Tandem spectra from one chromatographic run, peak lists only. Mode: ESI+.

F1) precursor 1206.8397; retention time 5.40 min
m/z (Th) | Abund
---: | ---:
266.2111 | 0.019
479.3504 | 0.016
480.3554 | 0.008
550.3863 | 0.054
551.3873 | 0.014
635.4396 | 0.073
636.4423 | 0.025
720.4878 | 0.068
721.4906 | 0.031
722.4984 | 0.010
833.5778 | 0.015
834.5734 | 0.012
904.6080 | 0.016
989.6650 | 0.006
990.6769 | 0.006
1131.7660 | 0.007
1134.7996 | 0.007
1135.7751 | 0.006
1206.8397 | 1.000

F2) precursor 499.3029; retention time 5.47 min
m/z (Th) | Abund
---: | ---:
123.0413 | 0.062
123.0814 | 0.025
163.0739 | 0.021
179.0679 | 0.020
179.1052 | 0.019
181.0841 | 0.049
183.0619 | 0.029
190.1592 | 0.019
195.1028 | 0.025
197.0804 | 0.033
218.1575 | 0.035
223.0929 | 0.021
229.1170 | 0.025
231.1381 | 0.031
232.1409 | 0.019
235.1269 | 0.021
237.1119 | 0.026
245.1540 | 0.024
259.1296 | 0.023
263.1618 | 0.021
309.1672 | 0.026
451.2845 | 0.242
452.2877 | 0.075
481.2942 | 1.000
482.2970 | 0.342
483.3022 | 0.058
497.2872 | 0.132
499.3042 | 0.242

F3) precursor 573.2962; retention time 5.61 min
m/z (Th) | Abund
---: | ---:
121.0647 | 0.016
123.0422 | 0.025
123.1179 | 0.017
154.0657 | 0.021
181.0826 | 0.023
184.0753 | 0.037
196.1134 | 0.027
197.1208 | 0.032
198.1294 | 0.066
233.1188 | 0.034
237.1132 | 0.018
250.1225 | 0.061
293.0925 | 0.021
307.1472 | 0.021
323.1058 | 0.016
331.1432 | 0.052
349.1557 | 1.000
350.1588 | 0.218
351.1600 | 0.027
364.1913 | 0.018
368.3513 | 0.022
369.3570 | 0.035
370.3585 | 0.024
414.2448 | 0.045
432.2551 | 0.097
433.2590 | 0.038
570.4623 | 0.023
573.3015 | 0.017

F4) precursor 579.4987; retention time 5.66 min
m/z (Th) | Abund
---: | ---:
121.0610 | 0.058
123.1185 | 0.166
128.1051 | 0.052
137.0571 | 0.076
139.0743 | 0.090
179.0693 | 0.090
181.0836 | 0.060
182.1550 | 0.135
183.1045 | 0.059
193.0836 | 0.049
209.0810 | 0.111
221.1203 | 0.051
237.1124 | 0.055
251.1255 | 0.066
279.1202 | 0.062
279.1524 | 0.062
280.1276 | 0.052
309.1751 | 0.052
309.2784 | 0.239
310.2830 | 0.071
349.1645 | 0.081
366.3393 | 1.000
367.3442 | 0.241
368.3390 | 0.053
519.2843 | 0.064
576.2952 | 0.054
576.4178 | 0.318
577.4124 | 0.622

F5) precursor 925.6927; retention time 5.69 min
m/z (Th) | Abund
---: | ---:
97.0643 | 0.029
123.0419 | 0.087
133.0660 | 0.031
181.0812 | 0.049
193.0855 | 0.049
195.0636 | 0.028
197.0782 | 0.045
218.1544 | 0.049
251.1244 | 0.051
253.1070 | 0.040
255.1217 | 0.056
267.1183 | 0.048
281.1418 | 0.029
309.1681 | 0.044
311.1495 | 0.033
351.1869 | 0.034
367.1701 | 0.028
425.2184 | 0.044
457.2332 | 0.029
459.2192 | 0.038
470.2936 | 0.030
471.2293 | 0.029
481.2921 | 0.034
525.2208 | 0.031
641.4675 | 0.040
642.4667 | 0.033
923.6755 | 0.075
925.6916 | 1.000

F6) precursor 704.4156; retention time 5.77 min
m/z (Th) | Abund
---: | ---:
110.0613 | 0.050
121.1013 | 0.070
123.0428 | 0.045
149.0594 | 0.049
188.1437 | 0.066
189.1283 | 0.043
201.1288 | 0.057
206.1548 | 0.181
208.1709 | 0.272
209.1741 | 0.057
218.1541 | 0.149
219.1602 | 0.042
233.1182 | 0.053
236.1651 | 1.000
237.1686 | 0.218
248.1659 | 0.076
290.1760 | 0.187
329.1561 | 0.040
341.1575 | 0.046
370.2027 | 0.047
388.2141 | 0.059
388.2452 | 0.063
440.2814 | 0.038
450.2649 | 0.053
472.3077 | 0.259
473.3079 | 0.077
480.2751 | 0.053
704.4161 | 0.262

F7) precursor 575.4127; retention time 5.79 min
m/z (Th) | Abund
---: | ---:
121.0648 | 0.036
123.0421 | 0.124
123.0829 | 0.037
137.0565 | 0.048
139.0734 | 0.043
181.0836 | 0.086
193.0850 | 0.043
195.0980 | 0.053
197.0795 | 0.073
211.0951 | 0.050
223.0936 | 0.033
237.1112 | 0.061
239.1281 | 0.032
251.1270 | 0.032
255.1203 | 0.056
277.1427 | 0.055
293.1762 | 0.032
295.1508 | 0.048
319.1530 | 0.031
329.1623 | 0.040
349.1541 | 0.265
350.1580 | 0.040
432.2570 | 0.056
433.2542 | 0.036
443.2212 | 0.034
573.2820 | 0.039
573.3914 | 0.068
575.4069 | 1.000

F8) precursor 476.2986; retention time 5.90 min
m/z (Th) | Abund
---: | ---:
95.0858 | 0.023
97.0649 | 0.063
111.0838 | 0.027
123.0437 | 0.025
133.1006 | 0.034
147.1185 | 0.031
161.0221 | 0.024
165.0562 | 0.022
165.0934 | 0.040
179.1058 | 0.029
185.0801 | 0.041
191.1454 | 0.029
197.0792 | 0.025
255.1239 | 0.030
257.1145 | 0.047
259.1304 | 0.039
269.1339 | 0.024
277.1422 | 0.031
291.1566 | 0.033
305.1708 | 0.039
418.2216 | 0.140
419.2176 | 0.044
420.2347 | 0.073
421.2399 | 0.033
473.3492 | 0.101
474.2831 | 0.814
474.4100 | 0.022
476.2968 | 1.000

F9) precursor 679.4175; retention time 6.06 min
m/z (Th) | Abund
---: | ---:
121.1010 | 0.124
123.0424 | 0.487
137.0576 | 0.343
181.0830 | 0.175
193.0842 | 0.119
195.1020 | 0.225
197.0779 | 0.274
209.0806 | 0.247
211.0920 | 0.154
223.0944 | 0.140
237.1092 | 0.129
251.1249 | 0.167
253.1080 | 0.124
255.1195 | 0.136
267.1221 | 0.134
279.1246 | 0.130
283.1171 | 0.158
307.1519 | 0.126
309.1362 | 0.116
323.1499 | 0.182
329.1559 | 0.207
341.1621 | 0.164
381.1846 | 0.131
385.1850 | 0.118
421.2578 | 0.191
677.3381 | 0.130
677.4045 | 0.140
679.4165 | 1.000

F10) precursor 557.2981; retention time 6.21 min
m/z (Th) | Abund
---: | ---:
123.0415 | 0.393
137.0570 | 0.258
154.0657 | 0.242
175.0751 | 0.196
181.0831 | 0.293
193.0851 | 0.194
195.1001 | 0.136
196.1110 | 0.164
197.0802 | 0.154
197.1213 | 0.207
198.1286 | 0.579
209.0790 | 0.128
217.1231 | 0.565
218.1262 | 0.179
223.0955 | 0.132
237.1111 | 0.194
253.1038 | 0.134
255.1217 | 0.149
267.1234 | 0.136
283.1092 | 0.215
320.1696 | 0.148
325.1585 | 0.140
348.1966 | 0.145
398.2468 | 0.156
416.2581 | 1.000
417.2644 | 0.303
418.2742 | 0.181
555.3665 | 0.634

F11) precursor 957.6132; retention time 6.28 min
m/z (Th) | Abund
---: | ---:
123.1171 | 0.027
135.1183 | 0.028
149.1319 | 0.030
161.1331 | 0.038
163.1490 | 0.030
173.1330 | 0.027
243.2118 | 0.094
245.2267 | 0.033
259.2056 | 0.038
261.2221 | 0.336
262.2250 | 0.044
263.2372 | 0.080
317.2494 | 0.049
333.2429 | 0.040
335.2593 | 0.746
336.2643 | 0.171
337.2747 | 1.000
338.2785 | 0.221
339.2889 | 0.077
353.2709 | 0.056
463.2835 | 0.030
523.4532 | 0.026
597.4892 | 0.254
598.4917 | 0.102
615.4987 | 0.704
616.5026 | 0.328
617.5076 | 0.081
621.3632 | 0.040

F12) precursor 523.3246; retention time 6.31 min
m/z (Th) | Abund
---: | ---:
97.0684 | 0.012
123.0420 | 0.027
123.0809 | 0.016
137.0600 | 0.012
163.0754 | 0.011
181.0851 | 0.022
193.0850 | 0.020
195.1042 | 0.015
209.0793 | 0.014
223.0946 | 0.024
225.0758 | 0.016
235.1330 | 0.016
237.1104 | 0.021
251.1292 | 0.013
265.1059 | 0.014
267.0801 | 0.013
267.1198 | 0.015
277.1468 | 0.015
283.1152 | 0.020
295.1202 | 0.013
295.1498 | 0.011
307.1510 | 0.012
337.1631 | 0.011
465.2469 | 0.086
466.2471 | 0.025
467.2606 | 0.060
521.3091 | 0.668
523.3250 | 1.000

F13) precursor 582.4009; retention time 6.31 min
m/z (Th) | Abund
---: | ---:
123.0424 | 0.071
136.0759 | 0.086
169.0505 | 0.198
179.0343 | 0.105
202.1230 | 0.153
203.1079 | 0.070
204.1394 | 0.266
220.1337 | 0.067
230.1183 | 0.820
231.1217 | 0.153
232.1341 | 1.000
233.1384 | 0.140
248.1292 | 0.213
258.1130 | 0.147
260.1300 | 0.117
266.1402 | 0.058
276.1244 | 0.734
277.1268 | 0.181
278.1401 | 0.092
294.1354 | 0.335
295.1355 | 0.060
302.1030 | 0.214
304.1185 | 0.357
305.1215 | 0.076
322.1304 | 0.568
323.1333 | 0.122
332.1859 | 0.056
378.1923 | 0.096

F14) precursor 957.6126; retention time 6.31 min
m/z (Th) | Abund
---: | ---:
123.0422 | 0.448
137.0598 | 0.227
179.0676 | 0.183
181.0850 | 0.349
195.0993 | 0.214
197.0791 | 0.284
209.0807 | 0.227
218.1536 | 0.156
239.0917 | 0.138
251.1287 | 0.137
255.1188 | 0.234
261.2201 | 0.144
283.1208 | 0.182
295.1622 | 0.166
323.1506 | 0.153
335.2584 | 0.215
337.2758 | 0.747
338.2778 | 0.231
353.1595 | 0.152
406.2698 | 0.217
459.2204 | 0.140
521.3063 | 0.244
597.4919 | 0.209
602.3708 | 0.463
603.3685 | 0.242
604.3838 | 1.000
605.3876 | 0.429
615.4955 | 0.343

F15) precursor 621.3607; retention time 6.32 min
m/z (Th) | Abund
---: | ---:
123.0428 | 0.139
123.0821 | 0.041
181.0833 | 0.084
193.0850 | 0.043
197.0796 | 0.071
209.0789 | 0.099
255.1196 | 0.049
269.9376 | 0.053
289.9432 | 0.056
309.1351 | 0.041
323.1467 | 0.043
331.9561 | 0.089
341.1567 | 0.044
393.9702 | 0.144
413.9757 | 0.100
415.9735 | 0.098
455.9864 | 0.164
457.9850 | 0.050
475.9940 | 0.167
477.9902 | 0.387
540.0060 | 1.000
541.0114 | 0.101
558.0175 | 0.302
618.5323 | 0.050
619.2987 | 0.058
619.3514 | 0.047
619.4327 | 0.049
621.3685 | 0.070

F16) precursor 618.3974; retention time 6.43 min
m/z (Th) | Abund
---: | ---:
123.0425 | 0.080
123.0813 | 0.063
137.0581 | 0.083
181.0828 | 0.050
195.0988 | 0.047
209.0790 | 0.048
237.1064 | 0.060
255.1223 | 0.065
313.1670 | 0.046
329.1606 | 0.108
331.9533 | 0.045
337.2350 | 0.064
369.1699 | 0.046
393.9717 | 0.082
413.9811 | 0.044
415.9742 | 0.041
455.9895 | 0.052
475.9910 | 0.082
477.9885 | 0.117
540.0079 | 0.299
558.0164 | 0.149
560.3171 | 0.065
561.3274 | 0.042
562.3397 | 0.127
615.4528 | 0.136
616.3834 | 0.614
616.4622 | 0.072
618.3976 | 1.000

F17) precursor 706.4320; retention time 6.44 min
m/z (Th) | Abund
---: | ---:
123.0425 | 0.051
124.0781 | 0.032
137.0592 | 0.051
139.0744 | 0.034
147.1175 | 0.040
173.1331 | 0.037
181.0866 | 0.038
190.1599 | 0.207
191.1628 | 0.047
193.0825 | 0.042
197.0810 | 0.034
201.1277 | 0.052
218.1550 | 1.000
219.1592 | 0.154
235.1323 | 0.059
237.1144 | 0.043
246.1504 | 0.384
247.1521 | 0.072
251.1260 | 0.034
255.1234 | 0.036
270.1509 | 0.040
329.1585 | 0.042
341.1548 | 0.034
454.2943 | 0.057
688.4208 | 0.083
689.4283 | 0.061
703.4488 | 0.067
704.4530 | 0.049

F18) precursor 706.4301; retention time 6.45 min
m/z (Th) | Abund
---: | ---:
123.0437 | 0.071
124.0756 | 0.057
162.0915 | 0.047
173.1327 | 0.047
190.1593 | 0.230
191.1609 | 0.046
193.0864 | 0.029
197.0784 | 0.035
201.1277 | 0.035
218.1550 | 1.000
219.1575 | 0.130
223.0928 | 0.030
235.1314 | 0.036
237.1102 | 0.037
242.1558 | 0.042
246.1499 | 0.302
247.1560 | 0.049
255.1194 | 0.077
270.1490 | 0.034
288.1601 | 0.034
329.1574 | 0.050
434.2722 | 0.034
452.2806 | 0.036
470.2909 | 0.042
686.4067 | 0.030
688.4199 | 0.066
703.4473 | 0.069
704.4545 | 0.057

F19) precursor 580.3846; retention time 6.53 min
m/z (Th) | Abund
---: | ---:
123.0424 | 0.055
184.0964 | 0.042
200.1099 | 0.055
202.1231 | 0.066
209.0805 | 0.044
228.1016 | 0.063
246.1143 | 0.066
274.1078 | 0.043
276.1959 | 0.051
302.1756 | 0.272
303.1783 | 0.039
308.1884 | 0.037
330.1704 | 0.145
348.1812 | 0.131
349.1846 | 0.034
362.2337 | 0.167
376.2464 | 0.089
378.2620 | 0.034
404.2447 | 0.331
405.2487 | 0.058
422.2539 | 0.046
478.3156 | 0.257
479.3236 | 0.064
480.3293 | 0.033
506.3125 | 0.036
524.3239 | 0.072
525.3264 | 0.036
580.3842 | 1.000

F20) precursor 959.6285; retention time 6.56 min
m/z (Th) | Abund
---: | ---:
81.0718 | 0.041
121.1014 | 0.045
123.0427 | 0.066
137.0575 | 0.062
161.1358 | 0.043
193.0826 | 0.042
195.0990 | 0.041
197.0815 | 0.042
209.0779 | 0.053
243.2115 | 0.084
261.2223 | 0.421
262.2260 | 0.102
265.2562 | 0.085
317.2531 | 0.047
335.2593 | 0.863
336.2641 | 0.157
337.2696 | 0.065
339.2889 | 1.000
340.2941 | 0.217
353.2678 | 0.067
599.5013 | 0.321
600.5103 | 0.089
617.5167 | 0.426
618.5177 | 0.165
619.5255 | 0.049
955.5916 | 0.206
956.5956 | 0.333
957.6072 | 0.175

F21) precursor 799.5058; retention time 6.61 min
m/z (Th) | Abund
---: | ---:
123.0419 | 0.044
137.0579 | 0.018
151.0756 | 0.037
181.0823 | 0.021
195.1026 | 0.017
219.1263 | 0.036
223.0901 | 0.017
235.1313 | 0.019
237.1120 | 0.021
253.1036 | 0.019
279.1577 | 0.050
295.1504 | 0.016
309.1654 | 0.015
337.1624 | 0.019
339.1428 | 0.013
341.1552 | 0.023
360.2166 | 0.014
381.1885 | 0.013
407.2412 | 0.436
408.2449 | 0.092
409.2445 | 0.023
441.2112 | 0.016
488.2987 | 0.308
489.2994 | 0.107
490.3015 | 0.014
663.4067 | 0.131
664.4156 | 0.041
799.5063 | 1.000

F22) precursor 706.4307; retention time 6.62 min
m/z (Th) | Abund
---: | ---:
117.0698 | 0.021
123.0413 | 0.022
124.0762 | 0.074
137.0577 | 0.021
145.1034 | 0.025
148.0760 | 0.029
161.0839 | 0.022
162.0927 | 0.057
173.1325 | 0.033
181.0860 | 0.021
190.1593 | 0.401
191.1063 | 0.023
191.1628 | 0.048
200.1445 | 0.048
201.1285 | 0.025
218.1549 | 1.000
219.1579 | 0.153
220.1666 | 0.021
255.1211 | 0.027
284.1299 | 0.031
302.1402 | 0.024
330.1341 | 0.042
348.1442 | 0.035
376.1402 | 0.064
386.1975 | 0.027
688.4276 | 0.028
703.4913 | 0.032
706.4315 | 0.034

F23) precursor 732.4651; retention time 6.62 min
m/z (Th) | Abund
---: | ---:
670.4329 | 0.005
676.4033 | 0.050
677.4062 | 0.019
730.4501 | 0.092
732.4653 | 1.000

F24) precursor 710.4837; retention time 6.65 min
m/z (Th) | Abund
---: | ---:
256.1333 | 0.147
260.1284 | 0.156
276.1605 | 0.126
284.1292 | 0.766
285.1331 | 0.145
286.1445 | 0.458
302.1405 | 0.731
303.1421 | 0.114
304.1537 | 0.223
312.1236 | 0.254
314.1391 | 0.209
330.1347 | 0.939
331.1371 | 0.190
332.1502 | 0.198
348.1447 | 0.698
349.1478 | 0.190
358.1307 | 0.278
358.2028 | 0.184
374.1251 | 0.139
376.1399 | 1.000
377.1418 | 0.183
386.1974 | 0.455
387.2002 | 0.119
394.1509 | 0.268
404.2079 | 0.286
450.2134 | 0.172
460.2732 | 0.110
506.2758 | 0.108

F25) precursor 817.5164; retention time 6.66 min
m/z (Th) | Abund
---: | ---:
123.0425 | 0.035
137.0583 | 0.022
179.0680 | 0.020
181.0849 | 0.038
193.0843 | 0.020
195.0986 | 0.027
197.0786 | 0.021
209.0818 | 0.032
211.0966 | 0.026
223.0919 | 0.015
237.1115 | 0.027
253.1043 | 0.025
255.1207 | 0.027
256.1265 | 0.015
295.1521 | 0.022
311.1495 | 0.017
327.1446 | 0.015
329.1579 | 0.018
341.1568 | 0.018
381.1883 | 0.020
383.1703 | 0.015
399.1964 | 0.016
415.1955 | 0.017
441.2077 | 0.018
443.2188 | 0.018
761.4570 | 0.040
814.5179 | 0.015
817.5176 | 1.000

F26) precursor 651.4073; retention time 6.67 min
m/z (Th) | Abund
---: | ---:
123.0419 | 0.009
137.0572 | 0.007
195.1022 | 0.006
205.0860 | 0.014
223.0975 | 0.040
224.1008 | 0.007
237.1111 | 0.005
279.1582 | 0.035
280.1621 | 0.007
475.2700 | 0.005
521.2700 | 0.013
537.2675 | 0.007
593.3273 | 0.038
594.3333 | 0.013
595.3445 | 0.070
596.3469 | 0.020
597.3510 | 0.005
648.4333 | 0.008
649.3928 | 0.363
651.4073 | 1.000

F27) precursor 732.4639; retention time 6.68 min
m/z (Th) | Abund
---: | ---:
123.0431 | 0.014
181.0829 | 0.011
195.1004 | 0.010
197.0801 | 0.019
209.0813 | 0.012
255.1204 | 0.019
279.1573 | 0.037
306.1686 | 0.012
329.1573 | 0.013
369.1877 | 0.012
403.1895 | 0.009
415.2000 | 0.010
477.3152 | 0.009
556.3192 | 0.009
600.3138 | 0.010
602.3300 | 0.011
618.3224 | 0.012
671.4634 | 0.010
672.4471 | 0.019
674.3855 | 0.055
675.3928 | 0.025
676.4042 | 0.049
677.4058 | 0.019
729.3932 | 0.021
729.4913 | 0.009
730.3208 | 0.009
730.4494 | 0.867
732.4641 | 1.000

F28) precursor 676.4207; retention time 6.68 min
m/z (Th) | Abund
---: | ---:
123.0435 | 0.193
124.0776 | 0.073
137.0575 | 0.113
162.0926 | 0.079
181.0848 | 0.106
183.0626 | 0.089
190.1573 | 0.241
197.0791 | 0.099
209.0774 | 0.082
218.1541 | 1.000
219.1573 | 0.120
223.0936 | 0.073
246.1500 | 0.061
255.1212 | 0.117
295.1492 | 0.079
311.1404 | 0.066
313.1628 | 0.078
329.1541 | 0.170
337.1619 | 0.063
385.1858 | 0.077
399.1996 | 0.063
477.3190 | 0.069
505.2780 | 0.068
565.2995 | 0.071
617.4019 | 0.192
618.4073 | 0.069
673.4974 | 0.101
674.4587 | 0.159

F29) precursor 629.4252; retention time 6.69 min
m/z (Th) | Abund
---: | ---:
123.0410 | 0.315
137.0591 | 0.345
175.0766 | 0.198
181.0832 | 0.410
193.0873 | 0.170
195.0996 | 0.358
197.0786 | 0.332
203.0713 | 0.760
209.0785 | 0.306
211.0945 | 0.184
221.0816 | 0.342
221.1158 | 0.158
223.0945 | 0.199
237.1100 | 0.203
247.0594 | 0.176
249.0785 | 0.170
249.1484 | 0.377
255.1229 | 0.288
263.1312 | 0.167
277.1451 | 1.000
278.1499 | 0.188
295.1541 | 0.195
305.1386 | 0.354
311.1461 | 0.203
323.1482 | 0.192
329.1567 | 0.320
379.2119 | 0.285
627.3843 | 0.151

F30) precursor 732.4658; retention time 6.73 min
m/z (Th) | Abund
---: | ---:
123.0427 | 0.319
137.0580 | 0.201
139.0746 | 0.113
153.0528 | 0.098
181.0833 | 0.156
209.0801 | 0.206
223.0958 | 0.133
237.1102 | 0.200
239.1236 | 0.124
251.1233 | 0.094
253.1071 | 0.090
255.1180 | 0.163
269.1359 | 0.105
277.1071 | 0.092
279.1211 | 0.183
281.1365 | 0.157
311.1491 | 0.102
329.1544 | 0.154
339.1404 | 0.092
385.1802 | 0.137
387.1962 | 0.097
477.3197 | 0.914
478.3235 | 0.186
671.4573 | 0.096
676.4005 | 0.099
729.5034 | 0.139
730.4486 | 0.232
732.4693 | 1.000

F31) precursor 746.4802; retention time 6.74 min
m/z (Th) | Abund
---: | ---:
123.0417 | 0.010
137.0574 | 0.009
181.0831 | 0.008
195.1015 | 0.010
197.0786 | 0.008
209.0788 | 0.008
255.1222 | 0.017
279.1216 | 0.008
329.1553 | 0.009
487.3406 | 0.016
685.4732 | 0.020
688.4038 | 0.039
689.4039 | 0.018
690.4174 | 0.051
691.4240 | 0.021
744.4657 | 0.702
746.4799 | 1.000

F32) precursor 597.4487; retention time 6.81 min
m/z (Th) | Abund
---: | ---:
123.0419 | 0.054
137.0580 | 0.024
181.0835 | 0.045
195.1024 | 0.042
209.0811 | 0.036
223.0961 | 0.038
235.1317 | 0.033
237.1111 | 0.044
251.1257 | 0.042
253.1429 | 0.026
255.1233 | 0.026
265.1055 | 0.027
267.1192 | 0.032
293.1360 | 0.029
295.1509 | 0.027
301.2149 | 0.179
302.2205 | 0.031
313.1619 | 0.031
319.2249 | 0.296
320.2286 | 0.064
323.1465 | 0.051
325.1664 | 0.026
329.1606 | 0.023
335.1835 | 0.028
579.4380 | 0.721
580.4431 | 0.228
581.4424 | 0.051
597.4496 | 1.000

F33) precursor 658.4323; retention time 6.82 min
m/z (Th) | Abund
---: | ---:
123.0421 | 0.205
123.0827 | 0.081
137.0570 | 0.120
179.1050 | 0.080
181.0831 | 0.182
193.0845 | 0.104
195.0983 | 0.135
197.0794 | 0.151
209.0801 | 0.165
223.0951 | 0.116
237.1102 | 0.163
255.1231 | 0.205
263.1258 | 0.085
267.1215 | 0.105
269.1365 | 0.082
274.1452 | 0.100
292.1551 | 0.134
293.1378 | 0.103
295.1494 | 0.097
329.1588 | 0.166
341.1549 | 0.138
369.1884 | 0.099
385.1879 | 0.087
486.2781 | 0.131
546.3058 | 0.099
598.4077 | 0.216
599.4141 | 0.112
658.4306 | 1.000

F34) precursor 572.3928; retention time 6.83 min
m/z (Th) | Abund
---: | ---:
123.0418 | 0.094
137.0570 | 0.034
175.1118 | 0.039
181.0848 | 0.052
195.1015 | 0.035
197.0810 | 0.045
202.1237 | 0.161
203.1251 | 0.031
220.1348 | 0.075
230.1211 | 0.031
237.1109 | 0.050
248.1291 | 0.248
249.1326 | 0.039
251.1270 | 0.032
255.1218 | 0.036
266.1396 | 0.210
267.1437 | 0.042
288.1222 | 0.049
329.1568 | 0.040
348.1445 | 0.033
400.2475 | 0.189
401.2480 | 0.073
460.2683 | 0.231
461.2778 | 0.056
512.3716 | 0.194
513.3722 | 0.055
515.4407 | 0.031
572.3930 | 1.000

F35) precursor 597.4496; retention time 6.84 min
m/z (Th) | Abund
---: | ---:
123.0426 | 0.186
137.0567 | 0.107
179.0681 | 0.078
181.0852 | 0.127
193.0872 | 0.076
195.0985 | 0.092
197.0810 | 0.121
209.0810 | 0.081
211.0932 | 0.056
221.1161 | 0.058
223.0963 | 0.124
235.1334 | 0.063
237.1089 | 0.159
253.1043 | 0.098
255.1225 | 0.076
277.1421 | 0.057
293.1757 | 0.059
295.1173 | 0.064
295.1517 | 0.125
301.2149 | 0.218
311.1468 | 0.069
313.1663 | 0.078
319.2262 | 1.000
320.2312 | 0.170
329.1566 | 0.071
579.4401 | 0.523
580.4411 | 0.201
597.4487 | 0.438

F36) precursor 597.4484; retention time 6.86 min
m/z (Th) | Abund
---: | ---:
123.0427 | 0.090
137.0578 | 0.063
177.0901 | 0.037
179.0705 | 0.033
181.0832 | 0.060
195.0999 | 0.031
197.0801 | 0.038
209.0788 | 0.064
223.0958 | 0.038
237.1105 | 0.060
239.0892 | 0.030
267.1206 | 0.030
295.1506 | 0.055
301.2159 | 0.242
302.2203 | 0.070
317.2088 | 0.036
319.2257 | 1.000
320.2299 | 0.222
321.2354 | 0.032
323.1484 | 0.051
329.1585 | 0.045
353.1602 | 0.029
579.4410 | 0.128
580.4341 | 0.046
594.4432 | 0.034
595.3096 | 0.042
595.4274 | 0.046
597.4481 | 0.106

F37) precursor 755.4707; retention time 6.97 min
m/z (Th) | Abund
---: | ---:
123.0422 | 0.104
137.0583 | 0.068
181.0835 | 0.049
183.0636 | 0.034
197.0805 | 0.068
209.0783 | 0.055
223.0957 | 0.055
235.1330 | 0.029
237.1122 | 0.037
253.1043 | 0.032
255.1218 | 0.070
257.0851 | 0.032
267.1222 | 0.060
283.1176 | 0.029
293.1383 | 0.028
301.0705 | 0.029
309.1340 | 0.030
311.1486 | 0.030
319.0798 | 0.041
341.1584 | 0.031
357.1355 | 0.035
369.1867 | 0.030
377.1590 | 0.035
397.1869 | 0.035
409.1823 | 0.029
699.4091 | 0.034
753.4614 | 0.072
755.4706 | 1.000

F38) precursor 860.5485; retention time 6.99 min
m/z (Th) | Abund
---: | ---:
123.0417 | 0.007
209.0782 | 0.007
253.1079 | 0.008
255.1249 | 0.008
311.1487 | 0.007
415.1779 | 0.011
471.2403 | 0.011
527.2971 | 0.011
800.5297 | 0.007
802.4695 | 0.022
803.4734 | 0.015
804.4868 | 0.032
805.4910 | 0.014
858.5328 | 0.556
860.5477 | 1.000

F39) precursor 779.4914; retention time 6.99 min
m/z (Th) | Abund
---: | ---:
121.0643 | 0.005
123.0432 | 0.012
137.0574 | 0.006
195.1021 | 0.005
255.1226 | 0.009
277.1096 | 0.009
295.1186 | 0.015
721.4070 | 0.013
722.4208 | 0.006
723.4270 | 0.033
724.4301 | 0.014
776.5234 | 0.007
777.4749 | 0.230
779.4914 | 1.000

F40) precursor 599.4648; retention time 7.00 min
m/z (Th) | Abund
---: | ---:
123.0430 | 0.086
137.0582 | 0.043
163.0743 | 0.027
179.0673 | 0.035
181.0842 | 0.048
195.1003 | 0.052
197.0800 | 0.045
209.0765 | 0.035
221.1160 | 0.028
237.1110 | 0.058
253.1048 | 0.031
253.1440 | 0.032
255.1233 | 0.057
267.1219 | 0.036
277.1477 | 0.027
295.1150 | 0.028
299.1961 | 0.028
309.1679 | 0.030
313.1635 | 0.034
317.2112 | 0.066
318.2149 | 0.064
319.2255 | 0.134
321.2399 | 0.031
325.1602 | 0.032
329.1556 | 0.065
341.1561 | 0.030
597.4510 | 0.156
599.4659 | 1.000

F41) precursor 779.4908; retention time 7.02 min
m/z (Th) | Abund
---: | ---:
123.0424 | 0.017
137.0572 | 0.012
197.0784 | 0.010
223.0966 | 0.010
255.1237 | 0.012
277.1081 | 0.016
279.1570 | 0.011
295.1200 | 0.010
721.4102 | 0.052
722.4175 | 0.022
723.4316 | 0.043
724.4321 | 0.016
776.5141 | 0.014
777.4760 | 0.856
779.4907 | 1.000

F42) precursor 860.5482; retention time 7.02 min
m/z (Th) | Abund
---: | ---:
123.0425 | 0.027
137.0566 | 0.011
164.0817 | 0.008
195.1014 | 0.011
197.0775 | 0.015
209.0795 | 0.015
223.0982 | 0.009
237.1140 | 0.014
253.1012 | 0.010
255.1210 | 0.019
267.1213 | 0.016
269.1371 | 0.011
311.1453 | 0.010
378.1955 | 0.009
415.1784 | 0.060
443.2249 | 0.008
471.2377 | 0.039
527.2996 | 0.049
528.3049 | 0.010
619.2811 | 0.009
675.3518 | 0.010
731.4139 | 0.011
800.5294 | 0.008
801.5289 | 0.010
804.4852 | 0.025
857.5746 | 0.011
858.5330 | 0.100
860.5479 | 1.000

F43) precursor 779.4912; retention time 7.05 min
m/z (Th) | Abund
---: | ---:
123.0409 | 0.007
181.0844 | 0.010
195.1007 | 0.006
209.0800 | 0.006
237.1125 | 0.005
255.1187 | 0.007
269.1353 | 0.006
277.1075 | 0.010
279.1585 | 0.006
295.1181 | 0.006
385.1790 | 0.005
649.3525 | 0.009
721.4116 | 0.016
722.4180 | 0.009
723.4288 | 0.038
724.4330 | 0.019
776.5269 | 0.009
777.4769 | 0.256
779.4908 | 1.000

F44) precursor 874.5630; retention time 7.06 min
m/z (Th) | Abund
---: | ---:
123.0418 | 0.017
195.0994 | 0.009
209.0799 | 0.019
267.1213 | 0.008
283.1147 | 0.008
813.5554 | 0.011
816.4794 | 0.022
817.4937 | 0.009
818.5045 | 0.021
819.5000 | 0.009
872.5485 | 0.754
874.5638 | 1.000

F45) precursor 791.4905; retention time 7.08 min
m/z (Th) | Abund
---: | ---:
123.0407 | 0.007
137.0591 | 0.007
181.0824 | 0.006
197.0804 | 0.006
209.0786 | 0.008
237.1096 | 0.006
279.1579 | 0.011
735.4297 | 0.037
736.4318 | 0.021
791.4904 | 1.000

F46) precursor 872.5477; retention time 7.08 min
m/z (Th) | Abund
---: | ---:
123.0420 | 0.015
137.0574 | 0.016
181.0816 | 0.018
197.0788 | 0.011
207.1007 | 0.011
209.0803 | 0.022
235.1314 | 0.012
237.1111 | 0.010
253.1052 | 0.012
267.1230 | 0.012
344.1888 | 0.014
369.1868 | 0.015
372.1795 | 0.019
385.1829 | 0.011
390.1895 | 0.014
399.2074 | 0.010
407.2342 | 0.012
455.2255 | 0.013
605.4070 | 0.014
791.5706 | 0.012
812.5217 | 0.029
813.5468 | 0.040
814.5497 | 0.012
816.4883 | 0.029
817.4932 | 0.012
818.4980 | 0.020
869.5828 | 0.011
872.5475 | 1.000

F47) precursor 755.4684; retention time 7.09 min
m/z (Th) | Abund
---: | ---:
123.0424 | 0.020
123.0827 | 0.008
137.0585 | 0.016
179.0683 | 0.007
181.0849 | 0.012
193.0829 | 0.008
195.0992 | 0.014
197.0779 | 0.011
209.0814 | 0.013
223.0952 | 0.010
251.1245 | 0.007
253.1050 | 0.007
255.1189 | 0.013
257.0849 | 0.007
263.1257 | 0.008
267.1221 | 0.009
271.1153 | 0.008
281.1379 | 0.009
329.1557 | 0.009
353.1597 | 0.008
367.1743 | 0.010
381.1867 | 0.007
385.1863 | 0.008
699.4082 | 0.040
700.4060 | 0.014
753.3901 | 0.010
753.4606 | 0.024
755.4697 | 1.000

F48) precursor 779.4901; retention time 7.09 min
m/z (Th) | Abund
---: | ---:
123.0420 | 0.087
137.0581 | 0.035
177.0873 | 0.030
179.1064 | 0.040
181.0843 | 0.050
193.0855 | 0.044
195.0973 | 0.050
197.0798 | 0.079
209.0801 | 0.049
211.0987 | 0.033
231.0993 | 0.036
237.1093 | 0.072
249.1128 | 0.031
251.1238 | 0.042
255.1187 | 0.038
259.1012 | 0.047
269.1349 | 0.051
271.1167 | 0.048
277.1058 | 0.064
293.1366 | 0.050
295.1175 | 0.102
401.1827 | 0.036
403.1896 | 0.045
723.4222 | 0.051
776.5279 | 0.088
777.3746 | 0.040
777.4767 | 0.346
779.4919 | 1.000

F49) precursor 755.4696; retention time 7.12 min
m/z (Th) | Abund
---: | ---:
123.0431 | 0.047
137.0600 | 0.026
179.0667 | 0.018
181.0863 | 0.037
193.0850 | 0.027
195.1008 | 0.037
209.0773 | 0.043
211.0943 | 0.021
223.0939 | 0.019
237.1112 | 0.026
251.0895 | 0.017
251.1232 | 0.018
253.1054 | 0.022
255.1210 | 0.038
267.1195 | 0.018
311.1447 | 0.021
323.1491 | 0.024
325.1628 | 0.018
351.1801 | 0.022
369.1866 | 0.019
381.1890 | 0.018
385.1855 | 0.019
397.1849 | 0.021
699.4079 | 0.043
700.4093 | 0.033
753.4002 | 0.018
753.4583 | 0.027
755.4697 | 1.000

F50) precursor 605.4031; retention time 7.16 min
m/z (Th) | Abund
---: | ---:
123.0412 | 0.159
137.0582 | 0.148
179.0677 | 0.069
181.0851 | 0.100
193.0856 | 0.093
195.1005 | 0.076
197.0764 | 0.109
209.0775 | 0.075
225.0769 | 0.312
237.1094 | 0.066
255.1227 | 0.136
267.1201 | 0.061
277.1436 | 0.058
295.1158 | 0.055
295.1525 | 0.057
307.1502 | 0.087
313.1619 | 0.061
323.1496 | 0.070
329.1598 | 0.122
433.2530 | 0.072
490.3131 | 0.201
491.3182 | 0.089
493.2744 | 0.094
545.3846 | 0.093
602.4391 | 0.689
603.3215 | 0.055
603.4464 | 0.445
605.4052 | 1.000

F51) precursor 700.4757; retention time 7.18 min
m/z (Th) | Abund
---: | ---:
123.0427 | 0.062
137.0574 | 0.030
197.0810 | 0.031
209.0783 | 0.029
223.0950 | 0.025
237.1078 | 0.024
246.1493 | 0.025
253.1018 | 0.024
255.1199 | 0.030
256.1318 | 0.033
267.1208 | 0.028
274.1450 | 0.038
292.1581 | 0.025
302.1381 | 0.049
320.1501 | 0.221
321.1545 | 0.046
329.1566 | 0.024
341.1594 | 0.029
385.1837 | 0.039
397.1852 | 0.025
416.2034 | 0.025
528.3276 | 0.109
529.3403 | 0.025
588.3499 | 0.082
589.3527 | 0.025
640.4552 | 0.158
641.4601 | 0.063
700.4769 | 1.000

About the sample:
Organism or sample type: Acrodontium salmoneum
MS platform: impact HD
Preparation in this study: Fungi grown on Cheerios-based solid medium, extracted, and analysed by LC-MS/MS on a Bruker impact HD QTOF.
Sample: medium: Cheerios-based medium; material: fungal culture extract
Dataset: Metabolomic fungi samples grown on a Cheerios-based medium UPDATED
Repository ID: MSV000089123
